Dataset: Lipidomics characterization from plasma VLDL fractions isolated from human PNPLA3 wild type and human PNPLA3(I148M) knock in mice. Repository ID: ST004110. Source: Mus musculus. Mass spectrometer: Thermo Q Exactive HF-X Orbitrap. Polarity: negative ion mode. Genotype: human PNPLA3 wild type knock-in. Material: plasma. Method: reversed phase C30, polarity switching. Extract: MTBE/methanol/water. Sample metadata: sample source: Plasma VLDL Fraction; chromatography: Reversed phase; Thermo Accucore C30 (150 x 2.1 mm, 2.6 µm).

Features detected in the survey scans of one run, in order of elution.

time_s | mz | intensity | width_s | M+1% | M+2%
669 | 219.098 | 5.2e4 | 4 | - | -
670 | 484.955 | 8.7e4 | 69 | - | -
672 | 452.923 | 1.2e5 | 84 | - | -
672 | 472.936 | 7.4e4 | 16 | - | -
672 | 353.955 | 5.7e4 | 7 | - | -
673 | 248.937 | 1.7e5 | 6 | - | -
674 | 311.169 | 8.7e4 | 18 | - | -
674 | 230.041 | 7.6e4 | 58 | - | -
675 | 466.944 | 6.7e4 | 4 | - | -
675 | 840.945 | 5.4e4 | 10 | - | -
676 | 280.090 | 8.5e4 | 12 | - | -
677 | 552.941 | 5.8e4 | 6 | - | -
677 | 200.919 | 5.0e4 | 9 | - | -
677 | 224.970 | 9.8e4 | 11 | - | -
677 | 294.954 | 7.9e4 | 27 | - | -
679 | 439.416 | 9.8e4 | 13 | - | -
680 | 317.097 | 6.3e4 | 4 | - | -
680 | 287.070 | 6.1e4 | 11 | - | -
680 | 330.112 | 6.1e4 | 4 | - | -
681 | 701.585 | 8.7e4 | 21 | - | -
682 | 642.807 | 7.9e4 | 8 | - | -
683 | 325.184 | 8.0e4 | 23 | - | -
684 | 514.922 | 6.8e4 | 19 | - | -
684 | 610.843 | 5.8e4 | 11 | - | -
684 | 249.117 | 9.6e4 | 22 | - | -
684 | 393.943 | 6.6e4 | 7 | - | -
684 | 239.903 | 6.5e4 | 5 | - | -
685 | 267.068 | 9.6e4 | 33 | - | -
686 | 225.897 | 1.3e5 | 7 | - | -
688 | 208.073 | 8.6e4 | 45 | - | -
688 | 245.989 | 7.6e4 | 8 | - | -
688 | 362.876 | 6.9e4 | 13 | - | -
689 | 747.617 | 1.0e5 | 28 | - | -
689 | 838.948 | 8.2e4 | 16 | - | -
689 | 582.908 | 8.2e4 | 17 | - | -
689 | 638.812 | 5.5e4 | 12 | - | -
690 | 248.937 | 1.4e5 | 12 | - | -
690 | 343.124 | 8.0e4 | 19 | - | -
691 | 249.023 | 1.6e5 | 56 | - | -
691 | 656.823 | 1.3e5 | 89 | - | -
691 | 301.526 | 6.3e4 | 16 | - | -
693 | 304.914 | 6.4e4 | 6 | - | -
694 | 224.965 | 1.4e5 | 5 | - | -
694 | 367.135 | 8.4e4 | 19 | - | -
694 | 253.144 | 8.3e4 | 12 | - | -
694 | 640.810 | 6.4e4 | 6 | - | -
695 | 237.076 | 8.3e4 | 33 | - | -
696 | 250.160 | 7.1e4 | 4 | - | -
697 | 353.955 | 8.4e4 | 19 | - | -
697 | 311.169 | 6.1e4 | 5 | - | -
697 | 235.919 | 5.6e4 | 8 | - | -
698 | 658.819 | 9.3e4 | 8 | - | -
698 | 472.935 | 5.3e4 | 8 | - | -
699 | 384.948 | 8.4e4 | 37 | - | -
700 | 325.184 | 9.1e4 | 7 | - | -
702 | 484.955 | 8.4e4 | 11 | - | -
702 | 231.049 | 8.0e4 | 11 | - | -
702 | 249.964 | 7.2e4 | 4 | - | -
704 | 248.730 | 1.3e5 | 18 | - | -
704 | 367.136 | 7.0e4 | 8 | - | -
705 | 701.585 | 9.0e4 | 25 | - | -
705 | 253.145 | 8.0e4 | 15 | - | -
705 | 303.914 | 6.9e4 | 19 | - | -
706 | 550.881 | 9.1e4 | 33 | - | -
706 | 301.525 | 7.0e4 | 14 | - | -
707 | 210.884 | 1.2e5 | 10 | - | -
707 | 224.968 | 1.6e5 | 32 | - | -
707 | 249.010 | 1.4e5 | 7 | - | -
707 | 456.898 | 6.5e4 | 14 | - | -
707 | 500.906 | 6.1e4 | 13 | - | -
708 | 726.646 | 8.8e4 | 36 | - | -
711 | 552.942 | 6.7e4 | 9 | - | -
712 | 443.151 | 9.1e4 | 11 | - | -
712 | 231.048 | 7.0e4 | 14 | - | -
714 | 247.794 | 7.9e4 | 26 | - | -
715 | 249.119 | 9.5e4 | 31 | - | -
715 | 756.946 | 6.4e4 | 18 | - | -
715 | 236.930 | 1.0e5 | 26 | - | -
715 | 458.895 | 5.7e4 | 16 | - | -
716 | 425.400 | 8.3e4 | 4 | - | -
716 | 439.416 | 6.5e4 | 13 | - | -
717 | 353.955 | 7.6e4 | 15 | - | -
719 | 311.169 | 7.9e4 | 29 | - | -
719 | 200.919 | 5.0e4 | 12 | - | -
720 | 721.587 | 1.4e5 | 22 | 40 | -
720 | 249.964 | 1.2e5 | 11 | - | -
720 | 367.135 | 9.8e4 | 12 | - | -
720 | 582.883 | 7.2e4 | 24 | - | -
720 | 492.856 | 6.4e4 | 6 | - | -
721 | 362.941 | 8.2e4 | 11 | - | -
721 | 294.954 | 8.0e4 | 29 | - | -
722 | 287.069 | 9.9e4 | 24 | - | -
722 | 843.593 | 8.0e4 | 12 | - | -
722 | 701.585 | 7.5e4 | 4 | - | -
722 | 300.081 | 6.3e4 | 13 | - | -
722 | 747.614 | 1.9e5 | 37 | - | -
722 | 248.829 | 1.1e5 | 70 | - | -
722 | 249.214 | 9.5e4 | 16 | - | -
722 | 838.949 | 8.6e4 | 26 | - | -
722 | 840.948 | 5.8e4 | 10 | - | -
